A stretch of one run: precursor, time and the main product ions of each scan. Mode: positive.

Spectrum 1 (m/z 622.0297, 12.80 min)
• 622.027[100.0]
• 619.369[73.1]
• 620.359[27.2]
• 573.365[13.7]
• 558.019[10.2]
• 575.319[8.0]
• 333.956[7.8]
• 415.975[7.8]
• 540.975[7.8]
• 311.941[7.6]
• 619.866[7.6]
• 289.945[7.4]
• 614.131[7.4]
• 618.580[7.2]
• 338.007[6.8]
• 90.978[6.6]
• 248.915[6.6]
• 617.895[6.6]

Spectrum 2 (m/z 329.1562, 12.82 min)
• 329.157[100.0]
• 281.902[26.0]
• 237.893[14.2]
• 263.895[13.1]
• 168.970[12.8]
• 252.912[12.8]
• 265.890[11.8]
• 289.947[11.8]
• 286.904[11.1]
• 191.900[10.4]
• 245.106[10.4]
• 287.910[10.4]
• 327.204[9.7]
• 157.011[9.3]
• 228.900[9.3]
• 235.893[8.0]
• 115.963[7.6]
• 295.677[7.6]

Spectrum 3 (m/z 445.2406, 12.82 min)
• 445.240[100.0]
• 357.195[44.0]
• 443.333[36.7]
• 242.859[25.2]
• 107.969[24.3]
• 185.008[21.6]
• 189.017[21.6]
• 163.015[20.6]
• 399.235[19.3]
• 214.952[17.4]
• 169.026[17.0]
• 153.024[16.5]
• 163.114[15.1]
• 181.051[13.8]
• 401.234[13.8]
• 367.182[13.3]
• 109.103[12.8]
• 339.178[12.4]

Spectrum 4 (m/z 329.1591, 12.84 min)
• 329.158[100.0]
• 263.889[30.5]
• 286.907[26.7]
• 265.883[23.3]
• 235.897[21.2]
• 247.887[19.5]
• 281.893[16.9]
• 264.888[16.5]
• 253.875[15.7]
• 284.908[15.7]
• 241.865[15.3]
• 283.905[14.8]
• 285.918[13.6]
• 326.699[13.1]
• 135.972[12.7]
• 243.870[12.3]
• 287.314[11.9]
• 171.014[10.6]

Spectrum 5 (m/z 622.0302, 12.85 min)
• 622.031[100.0]
• 619.374[32.4]
• 620.370[12.9]
• 540.008[6.9]
• 455.979[6.1]
• 413.976[5.8]
• 477.987[5.6]
• 573.361[5.6]
• 265.951[5.2]
• 184.890[3.9]
• 320.991[3.9]
• 574.372[3.5]
• 142.088[3.4]
• 230.968[3.4]
• 283.958[3.4]
• 619.190[3.4]
• 225.966[3.3]
• 353.965[3.3]

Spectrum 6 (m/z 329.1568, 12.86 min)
• 329.158[100.0]
• 263.899[20.4]
• 304.692[16.6]
• 240.874[14.5]
• 327.196[13.6]
• 203.935[13.2]
• 229.887[12.8]
• 281.902[11.1]
• 308.177[11.1]
• 158.974[10.6]
• 282.895[10.6]
• 283.160[10.6]
• 258.852[10.2]
• 264.900[10.2]
• 199.064[9.8]
• 283.876[9.8]
• 286.312[9.8]
• 135.010[9.4]

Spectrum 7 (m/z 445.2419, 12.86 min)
• 445.236[100.0]
• 443.333[49.1]
• 357.200[17.4]
• 443.279[16.8]
• 359.207[15.6]
• 143.002[12.5]
• 90.976[11.6]
• 337.167[11.6]
• 205.019[10.4]
• 199.014[10.1]
• 423.276[10.1]
• 163.017[9.1]
• 247.882[9.1]
• 240.245[8.2]
• 165.980[7.9]
• 200.013[7.9]
• 286.005[7.9]
• 201.021[7.6]

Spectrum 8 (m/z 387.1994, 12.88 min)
• 387.202[100.0]
• 385.253[43.7]
• 133.093[14.0]
• 164.906[11.6]
• 385.349[10.9]
• 120.959[10.2]
• 362.786[8.9]
• 151.141[8.5]
• 111.119[7.5]
• 235.140[7.5]
• 319.224[7.5]
• 367.289[7.5]
• 111.083[7.2]
• 362.822[7.2]
• 220.868[6.8]
• 82.945[6.5]
• 218.848[6.1]
• 385.101[6.1]

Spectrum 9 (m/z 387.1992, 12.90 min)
• 387.198[100.0]
• 385.257[43.8]
• 341.197[20.0]
• 190.903[12.7]
• 85.104[8.4]
• 367.399[7.7]
• 144.921[7.5]
• 361.848[7.0]
• 343.902[6.8]
• 190.976[6.3]
• 218.051[6.3]
• 121.075[6.1]
• 111.083[5.4]
• 125.096[5.2]
• 340.850[5.0]
• 351.844[5.0]
• 366.331[5.0]
• 115.962[4.8]

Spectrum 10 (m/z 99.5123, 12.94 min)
• 97.010[100.0]
• 74.938[36.5]
• 98.006[25.2]
• 88.000[19.1]

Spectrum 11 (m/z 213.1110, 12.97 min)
• 213.109[100.0]
• 130.087[14.1]
• 97.101[6.9]
• 195.124[5.3]
• 125.985[5.1]

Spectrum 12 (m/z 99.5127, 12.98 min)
• 97.010[100.0]
• 99.514[47.7]
• 87.996[33.6]
• 89.003[16.4]

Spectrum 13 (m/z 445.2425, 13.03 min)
• 445.239[100.0]
• 443.335[33.8]
• 242.843[14.4]
• 443.241[11.8]
• 107.965[10.6]
• 420.995[10.3]
• 215.042[10.1]
• 341.191[9.8]
• 399.242[8.8]
• 400.786[8.3]
• 315.972[7.3]
• 226.954[6.8]
• 328.088[6.5]
• 118.956[6.3]
• 339.193[6.3]
• 359.179[6.3]
• 299.146[6.0]
• 358.198[6.0]

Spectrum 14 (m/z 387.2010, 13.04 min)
• 387.202[100.0]
• 385.261[27.2]
• 341.189[21.5]
• 252.879[8.0]
• 342.770[7.1]
• 385.224[7.1]
• 164.919[6.8]
• 145.989[6.6]
• 385.298[6.6]
• 165.061[6.4]
• 258.068[6.4]
• 80.948[5.9]
• 319.224[5.9]
• 253.979[5.7]
• 82.944[5.3]
• 364.813[5.0]
• 339.155[4.8]
• 158.962[4.3]

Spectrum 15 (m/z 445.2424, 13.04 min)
• 445.243[100.0]
• 443.337[29.7]
• 443.308[20.8]
• 357.194[20.2]
• 422.300[14.7]
• 443.081[10.4]
• 337.164[10.1]
• 184.078[9.8]
• 442.924[9.8]
• 210.808[9.2]
• 426.393[9.2]
• 150.050[8.6]
• 151.146[8.3]
• 189.043[8.0]
• 236.967[8.0]
• 359.845[8.0]
• 414.215[7.6]
• 167.034[7.0]

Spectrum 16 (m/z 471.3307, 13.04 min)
• 471.329[100.0]
• 140.081[8.6]
• 260.789[7.4]
• 249.184[6.5]
• 371.244[6.3]
• 465.092[6.3]
• 90.980[6.1]
• 316.118[5.9]
• 355.985[5.9]
• 235.827[5.7]
• 263.840[5.7]
• 109.100[5.5]
• 137.008[5.1]
• 288.980[5.1]
• 133.987[4.9]
• 408.274[4.9]
• 154.087[4.6]
• 162.906[4.6]

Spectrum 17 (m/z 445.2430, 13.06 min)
• 445.244[100.0]
• 443.344[25.8]
• 443.391[10.7]
• 443.300[9.2]
• 399.229[8.8]
• 396.845[8.1]
• 150.964[7.3]
• 442.312[7.1]
• 443.244[7.1]
• 183.202[6.6]
• 297.117[6.6]
• 337.169[6.6]
• 406.820[6.6]
• 216.928[6.4]
• 123.011[5.9]
• 136.984[5.9]
• 205.019[5.9]
• 359.186[5.9]

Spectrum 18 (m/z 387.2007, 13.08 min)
• 387.200[100.0]
• 385.257[50.1]
• 80.947[12.0]
• 339.349[10.1]
• 246.951[6.8]
• 385.053[6.8]
• 90.976[5.4]
• 385.110[5.4]
• 283.163[4.8]
• 293.244[4.8]
• 371.257[4.8]
• 283.068[4.6]
• 341.194[4.6]
• 346.051[4.6]
• 269.026[4.1]
• 385.192[3.9]
• 228.930[3.7]
• 362.824[3.7]

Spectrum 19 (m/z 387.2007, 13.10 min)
• 387.200[100.0]
• 385.256[32.4]
• 341.198[10.5]
• 339.345[10.3]
• 349.290[6.7]
• 385.202[5.9]
• 170.148[5.4]
• 221.870[5.2]
• 283.141[5.2]
• 353.821[5.2]
• 385.139[5.0]
• 218.827[4.6]
• 80.948[4.2]
• 341.168[4.2]
• 363.029[4.2]
• 385.348[4.0]
• 82.945[3.3]
• 301.147[3.3]

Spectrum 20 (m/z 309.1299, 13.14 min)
• 309.128[100.0]
• 307.017[11.8]
• 273.140[9.2]
• 111.042[8.5]
• 251.120[8.2]
• 307.186[7.9]
• 193.119[7.2]
• 137.025[6.6]
• 144.002[6.6]
• 80.938[5.9]
• 263.132[5.6]

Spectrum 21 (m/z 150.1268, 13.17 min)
• 150.129[100.0]
• 134.102[7.0]
• 133.080[5.6]

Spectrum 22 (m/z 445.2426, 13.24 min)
• 445.241[100.0]
• 443.334[45.3]
• 399.234[14.3]
• 357.193[12.0]
• 80.944[10.1]
• 184.036[7.7]
• 186.082[7.3]
• 373.028[7.3]
• 91.979[6.6]
• 107.967[6.6]
• 170.985[6.6]
• 276.875[6.6]
• 107.949[6.3]
• 400.232[6.1]
• 295.190[5.9]
• 185.013[5.6]
• 284.812[5.6]
• 185.142[5.4]

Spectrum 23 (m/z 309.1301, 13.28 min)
• 309.128[100.0]
• 240.860[16.8]
• 97.104[13.1]
• 140.905[11.9]
• 191.899[9.8]
• 261.008[9.8]
• 307.183[9.8]
• 211.133[9.4]
• 235.972[9.4]
• 265.883[9.4]
• 183.019[7.8]
• 290.280[7.4]
• 302.918[7.0]
• 283.902[5.3]

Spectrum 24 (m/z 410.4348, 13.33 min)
• 410.437[100.0]
• 186.184[18.6]
• 172.165[9.3]
• 242.248[7.6]
• 207.118[6.6]
• 272.973[6.4]
• 368.990[6.0]
• 204.976[5.8]
• 388.779[5.6]
• 184.890[5.2]
• 174.068[5.0]
• 184.073[5.0]
• 207.145[5.0]
• 221.118[5.0]
• 320.871[5.0]
• 117.958[4.3]
• 190.898[3.9]
• 127.148[3.7]

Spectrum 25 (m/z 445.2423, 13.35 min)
• 445.238[100.0]
• 443.335[34.7]
• 443.302[17.0]
• 375.257[9.1]
• 218.105[8.7]
• 302.977[7.9]
• 280.814[7.3]
• 357.200[6.4]
• 201.006[5.8]
• 165.019[5.2]
• 400.243[5.0]
• 86.096[4.8]
• 305.354[4.8]
• 348.905[4.8]
• 208.898[4.6]
• 442.402[4.6]
• 80.947[4.2]
• 189.004[4.2]

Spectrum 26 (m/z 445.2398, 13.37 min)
• 445.245[100.0]
• 443.327[12.4]
• 443.353[12.2]
• 399.241[8.3]
• 443.283[7.5]
• 86.097[5.6]
• 234.019[5.4]
• 389.690[4.8]
• 190.900[4.6]
• 399.320[4.4]
• 290.140[4.1]
• 214.037[3.7]
• 85.063[3.6]
• 241.970[3.6]
• 261.121[3.6]
• 262.923[3.6]
• 326.988[3.6]
• 341.193[3.6]

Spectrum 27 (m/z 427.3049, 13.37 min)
• 427.302[100.0]
• 424.499[8.1]
• 140.907[7.4]
• 397.170[7.4]
• 80.950[6.7]
• 169.008[6.4]
• 328.828[6.4]
• 425.106[6.4]
• 250.098[6.2]
• 258.825[6.2]
• 163.966[5.9]
• 360.762[5.9]
• 227.084[5.4]
• 95.087[5.2]
• 198.980[5.2]
• 425.368[5.2]
• 90.975[4.9]
• 355.063[4.9]

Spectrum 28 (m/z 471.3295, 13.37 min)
• 80.949[100.0]
• 176.994[86.1]
• 280.936[81.4]
• 213.934[79.1]
• 240.885[76.8]
• 239.207[72.1]
• 242.295[67.5]
• 190.969[58.1]
• 340.800[58.1]
• 341.206[55.8]
• 468.538[55.8]
• 469.455[55.8]
• 95.088[53.5]
• 174.934[53.5]
• 208.908[53.5]
• 194.060[51.2]
• 228.896[51.2]
• 307.110[51.2]

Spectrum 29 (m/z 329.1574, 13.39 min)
• 329.156[100.0]
• 286.907[28.4]
• 281.903[25.1]
• 222.871[23.9]
• 263.894[23.9]
• 194.867[20.9]
• 283.170[14.6]
• 225.122[14.2]
• 118.965[13.4]
• 80.950[12.5]
• 235.895[12.5]
• 237.159[11.7]
• 232.889[11.3]
• 238.834[10.9]
• 283.903[10.9]
• 286.972[10.9]
• 298.906[10.9]
• 120.965[10.5]

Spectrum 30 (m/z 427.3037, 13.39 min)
• 427.304[100.0]
• 425.218[12.0]
• 425.288[9.9]
• 80.946[8.5]
• 190.903[8.5]
• 370.292[6.7]
• 407.031[6.4]
• 98.959[6.2]
• 200.999[6.2]
• 396.209[6.0]
• 411.359[5.7]
• 361.219[5.5]
• 366.065[5.5]
• 424.452[5.5]
• 404.968[5.3]
• 90.979[5.1]
• 385.142[5.1]
• 425.335[5.1]

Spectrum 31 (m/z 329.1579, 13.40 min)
• 329.157[100.0]
• 281.903[21.5]
• 263.892[12.8]
• 327.162[7.9]
• 235.893[7.4]
• 241.159[7.4]
• 225.122[6.6]
• 240.271[5.9]
• 286.988[5.9]
• 250.225[5.7]
• 258.886[5.7]
• 286.316[5.7]
• 304.687[5.7]
• 291.024[5.3]
• 286.914[5.1]
• 292.894[5.1]
• 163.005[4.9]
• 197.167[4.7]

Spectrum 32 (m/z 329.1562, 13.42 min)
• 329.161[100.0]
• 263.893[28.5]
• 281.910[12.0]
• 248.865[10.9]
• 271.918[10.7]
• 99.906[9.9]
• 179.982[8.8]
• 284.883[8.8]
• 149.059[7.7]
• 116.974[7.5]
• 117.961[7.5]
• 140.068[7.5]
• 283.903[7.5]
• 180.917[7.2]
• 212.022[7.2]
• 190.904[6.7]
• 235.895[6.1]
• 234.861[5.9]

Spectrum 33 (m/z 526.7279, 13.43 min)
• 190.903[100.0]
• 524.327[62.7]
• 524.820[30.3]
• 524.845[25.0]
• 90.977[19.7]
• 523.743[17.6]
• 208.918[13.9]
• 296.860[13.9]
• 160.011[13.5]
• 361.724[13.5]
• 188.908[13.1]
• 191.900[13.1]
• 264.177[13.1]
• 253.862[12.7]
• 132.989[12.3]
• 206.918[11.9]
• 463.263[11.9]
• 189.023[10.7]

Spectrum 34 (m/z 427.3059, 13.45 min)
• 427.301[100.0]
• 425.280[13.5]
• 133.980[13.1]
• 425.331[7.2]
• 424.459[7.0]
• 182.092[6.1]
• 251.909[5.9]
• 361.201[5.9]
• 90.977[5.6]
• 380.221[5.6]
• 200.034[5.0]
• 242.848[4.7]
• 374.109[4.7]
• 402.022[4.7]
• 425.221[4.5]
• 339.741[4.3]
• 185.887[4.1]
• 315.194[4.1]

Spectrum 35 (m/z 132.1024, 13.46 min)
• 111.019[100.0]
• 132.099[59.7]
• 115.963[44.3]
• 86.095[40.3]
• 112.019[32.2]
• 113.018[24.2]
• 106.015[21.5]
• 111.843[21.5]
• 120.024[21.5]
• 110.018[20.1]
• 89.001[18.1]
• 85.084[17.4]
• 97.013[17.4]
• 100.013[17.4]
• 121.014[14.1]
• 92.003[12.1]
• 117.959[11.4]

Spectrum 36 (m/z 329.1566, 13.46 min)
• 329.158[100.0]
• 245.877[17.9]
• 195.868[15.5]
• 281.904[15.2]
• 304.993[13.4]
• 263.903[12.8]
• 160.988[11.6]
• 213.883[11.6]
• 293.216[10.7]
• 286.984[10.4]
• 265.889[10.1]
• 282.903[10.1]
• 262.838[8.9]
• 296.095[8.6]
• 304.927[8.3]
• 165.161[8.0]
• 283.154[7.4]
• 283.888[7.4]

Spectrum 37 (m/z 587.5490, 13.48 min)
• 587.547[100.0]
• 87.042[5.4]
• 584.388[5.3]
• 284.819[5.2]
• 584.060[4.1]
• 266.887[3.7]
• 82.944[3.3]
• 168.923[3.1]
• 449.935[3.1]
• 536.433[3.1]
• 567.426[3.1]
• 214.135[3.0]
• 258.888[3.0]
• 522.982[2.9]
• 368.764[2.7]
• 346.046[2.5]
• 99.078[2.4]
• 344.772[2.4]

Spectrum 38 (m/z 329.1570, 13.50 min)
• 329.159[100.0]
• 263.890[23.8]
• 281.897[14.8]
• 282.907[14.3]
• 264.896[13.6]
• 284.152[10.9]
• 116.995[10.7]
• 284.823[9.5]
• 282.319[8.5]
• 85.041[8.0]
• 234.897[7.3]
• 235.901[7.3]
• 172.997[7.0]
• 280.917[6.8]
• 273.220[6.6]
• 283.154[6.6]
• 222.903[6.3]
• 322.986[6.3]

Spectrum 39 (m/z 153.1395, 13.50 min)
• 153.139[100.0]
• 110.070[5.2]
• 135.072[5.2]
• 83.043[5.0]
• 134.062[5.0]

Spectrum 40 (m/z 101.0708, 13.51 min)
• 101.072[100.0]
• 98.010[4.8]

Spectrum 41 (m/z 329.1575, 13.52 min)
• 329.158[100.0]
• 263.890[29.6]
• 265.894[13.5]
• 304.916[12.8]
• 327.258[12.2]
• 162.908[11.2]
• 272.711[9.7]
• 283.155[9.7]
• 286.908[9.7]
• 90.978[9.2]
• 282.904[9.2]
• 284.814[9.2]
• 241.075[8.7]
• 221.876[8.2]
• 281.901[8.2]
• 212.211[7.9]
• 283.117[7.7]
• 198.099[7.1]

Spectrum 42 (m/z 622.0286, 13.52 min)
• 622.030[100.0]
• 619.369[71.5]
• 620.373[47.4]
• 573.356[19.8]
• 190.906[17.7]
• 619.305[10.6]
• 241.102[9.2]
• 394.960[9.2]
• 109.995[9.0]
• 412.291[8.8]
• 618.871[8.1]
• 90.977[7.9]
• 353.961[7.9]
• 478.990[7.6]
• 620.443[7.6]
• 87.040[7.4]
• 607.852[7.4]
• 208.916[7.2]

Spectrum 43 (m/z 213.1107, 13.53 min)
• 213.110[100.0]
• 130.088[16.8]
• 130.069[10.1]

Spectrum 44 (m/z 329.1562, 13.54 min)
• 329.160[100.0]
• 263.890[40.5]
• 281.904[17.1]
• 253.906[16.8]
• 286.895[10.1]
• 245.878[9.3]
• 162.906[9.1]
• 210.886[9.1]
• 327.361[8.5]
• 244.881[8.3]
• 265.888[8.3]
• 262.181[8.0]
• 135.970[7.7]
• 234.046[7.5]
• 284.158[6.9]
• 183.080[6.4]
• 180.917[5.9]
• 217.024[5.9]

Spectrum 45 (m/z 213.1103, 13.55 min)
• 213.107[100.0]
• 130.089[41.2]
• 97.101[10.9]
• 129.046[7.1]
• 89.061[6.4]

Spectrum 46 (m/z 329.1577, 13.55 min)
• 329.156[100.0]
• 263.893[34.6]
• 281.905[27.5]
• 304.913[15.6]
• 118.972[14.5]
• 158.975[13.8]
• 238.830[13.0]
• 283.156[13.0]
• 265.890[12.3]
• 295.229[11.9]
• 258.887[11.2]
• 235.896[10.0]
• 253.911[9.7]
• 246.873[9.3]
• 286.283[9.3]
• 202.892[8.9]
• 237.872[8.9]
• 304.686[8.9]

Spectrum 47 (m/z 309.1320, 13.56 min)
• 309.128[100.0]
• 80.949[13.0]
• 307.260[10.8]
• 140.902[9.8]
• 191.018[7.6]
• 270.815[7.6]
• 307.142[7.6]
• 184.034[7.0]
• 90.974[6.6]
• 307.235[5.7]
• 138.906[5.4]
• 290.843[5.4]
• 268.987[5.1]
• 268.302[4.7]
• 160.069[3.8]
• 138.149[3.5]
• 151.145[3.5]

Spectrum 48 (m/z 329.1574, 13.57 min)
• 329.158[100.0]
• 263.889[17.7]
• 262.840[12.1]
• 190.906[9.8]
• 286.903[9.8]
• 280.884[9.5]
• 280.904[9.5]
• 304.687[9.5]
• 253.893[9.0]
• 180.930[8.7]
• 272.152[8.7]
• 284.803[8.7]
• 265.912[8.4]
• 245.880[8.2]
• 232.878[7.7]
• 307.221[7.7]
• 284.156[7.4]
• 219.901[6.9]

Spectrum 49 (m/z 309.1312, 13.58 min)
• 309.131[100.0]
• 270.278[13.0]
• 82.943[12.6]
• 242.067[12.6]
• 140.903[11.9]
• 83.050[10.7]
• 158.916[10.7]
• 245.152[10.3]
• 80.946[9.5]
• 307.155[9.1]
• 170.961[8.3]
• 243.935[8.3]
• 162.913[7.9]
• 184.892[7.5]
• 118.874[7.1]
• 307.182[7.1]
• 216.891[6.7]
• 142.900[4.3]

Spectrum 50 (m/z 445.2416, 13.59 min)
• 445.241[100.0]
• 443.325[31.1]
• 399.240[16.5]
• 443.288[13.4]
• 80.947[7.4]
• 119.988[6.3]
• 440.410[5.6]
• 351.975[5.4]
• 190.897[5.1]
• 285.125[5.1]
• 158.967[4.6]
• 90.974[4.4]
• 187.038[4.2]
• 333.107[4.2]
• 413.271[4.2]
• 339.182[4.0]
• 140.067[3.9]
• 187.002[3.9]

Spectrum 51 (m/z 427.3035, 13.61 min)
• 427.307[100.0]
• 425.452[9.8]
• 90.976[7.9]
• 80.947[6.0]
• 135.973[5.4]
• 190.901[5.4]
• 379.851[5.2]
• 163.014[4.7]
• 256.273[4.7]
• 381.821[4.4]
• 425.420[4.4]
• 119.023[4.3]
• 216.993[3.9]
• 301.148[3.9]
• 242.211[3.8]
• 198.858[3.5]
• 284.282[3.5]
• 307.096[3.3]

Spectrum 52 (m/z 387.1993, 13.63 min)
• 387.198[100.0]
• 385.252[43.1]
• 190.906[9.5]
• 339.341[8.9]
• 90.979[7.8]
• 262.995[7.8]
• 322.308[7.4]
• 218.874[7.1]
• 259.969[7.1]
• 376.739[6.9]
• 184.889[6.3]
• 158.954[6.1]
• 175.951[5.4]
• 253.875[5.4]
• 248.865[5.2]
• 125.132[5.0]
• 182.052[4.8]
• 341.183[4.8]

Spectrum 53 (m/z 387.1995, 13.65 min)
• 387.201[100.0]
• 385.258[88.2]
• 80.947[36.4]
• 341.199[24.6]
• 216.919[12.9]
• 158.068[12.1]
• 385.197[9.9]
• 82.945[8.1]
• 267.869[8.1]
• 330.171[7.4]
• 201.983[6.6]
• 115.963[6.2]
• 310.098[5.9]
• 344.059[4.8]
• 362.994[4.8]
• 216.883[4.4]

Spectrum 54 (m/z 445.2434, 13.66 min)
• 445.242[100.0]
• 443.330[22.1]
• 275.881[10.6]
• 399.230[9.0]
• 319.157[8.6]
• 334.829[8.1]
• 123.117[7.7]
• 374.328[7.5]
• 399.261[7.1]
• 179.975[6.9]
• 210.915[6.9]
• 385.398[6.9]
• 202.000[6.7]
• 429.932[6.3]
• 308.881[6.1]
• 154.999[5.4]
• 321.246[5.4]
• 216.918[5.2]

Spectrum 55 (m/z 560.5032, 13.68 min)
• 560.508[100.0]
• 310.311[13.0]
• 282.277[10.3]
• 524.344[9.5]
• 515.320[8.0]
• 557.362[7.8]
• 137.112[6.9]
• 557.418[6.5]
• 90.977[6.3]
• 536.370[6.3]
• 558.878[6.3]
• 87.042[6.1]
• 372.973[6.1]
• 115.964[5.9]
• 236.877[5.9]
• 299.306[5.9]
• 457.288[5.9]
• 240.248[5.7]

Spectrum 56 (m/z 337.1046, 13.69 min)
• 337.106[100.0]
• 194.035[13.8]
• 87.083[13.4]
• 111.115[11.0]
• 275.160[10.6]
• 82.942[9.1]
• 88.998[9.1]
• 292.906[8.3]
• 151.086[7.5]
• 233.031[7.5]
• 335.230[7.5]
• 190.894[7.1]
• 153.052[6.7]
• 163.980[6.7]
• 269.001[6.7]
• 335.139[6.7]
• 335.191[6.7]

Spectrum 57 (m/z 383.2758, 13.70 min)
• 383.279[100.0]
• 90.972[13.4]
• 137.133[12.3]
• 216.919[12.3]
• 338.330[12.3]
• 112.033[11.6]
• 115.113[11.0]
• 380.751[10.3]
• 299.004[8.9]
• 321.314[8.9]
• 381.235[8.2]
• 221.971[7.9]
• 98.920[7.5]
• 180.041[7.5]
• 161.010[6.5]
• 199.154[6.5]
• 207.148[6.5]
• 339.847[6.5]

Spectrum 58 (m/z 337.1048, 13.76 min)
• 337.104[100.0]
• 335.218[11.4]
• 80.946[9.5]
• 158.056[9.5]
• 270.979[8.6]
• 317.002[8.6]
• 193.086[7.7]
• 185.890[6.1]
• 190.900[6.1]
• 123.119[5.8]
• 277.150[5.8]
• 207.219[5.2]

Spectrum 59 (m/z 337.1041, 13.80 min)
• 337.104[100.0]
• 203.128[11.4]
• 218.915[10.7]
• 184.895[9.6]
• 334.967[9.6]
• 190.902[9.3]
• 161.971[8.9]
• 233.153[8.2]
• 270.867[6.8]
• 335.256[6.8]
• 153.055[6.4]
• 335.134[6.4]
• 292.118[6.1]
• 167.927[5.7]
• 278.054[5.4]
• 238.040[5.0]
• 277.903[5.0]
• 295.026[3.9]

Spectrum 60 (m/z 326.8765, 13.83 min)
• 158.965[100.0]
• 261.895[75.2]
• 233.894[64.7]
• 90.975[61.9]
• 263.895[52.4]
• 279.918[45.7]
• 272.726[42.8]
• 251.913[40.0]
• 228.894[38.1]
• 284.906[32.4]
• 262.902[30.5]
• 120.079[28.6]
• 282.908[27.6]
• 215.884[25.7]
• 185.790[24.8]
• 284.304[24.8]
• 210.881[23.8]
• 230.867[22.9]

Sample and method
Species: Mus musculus
Mass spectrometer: maXis
Material: fetal intestine
Title: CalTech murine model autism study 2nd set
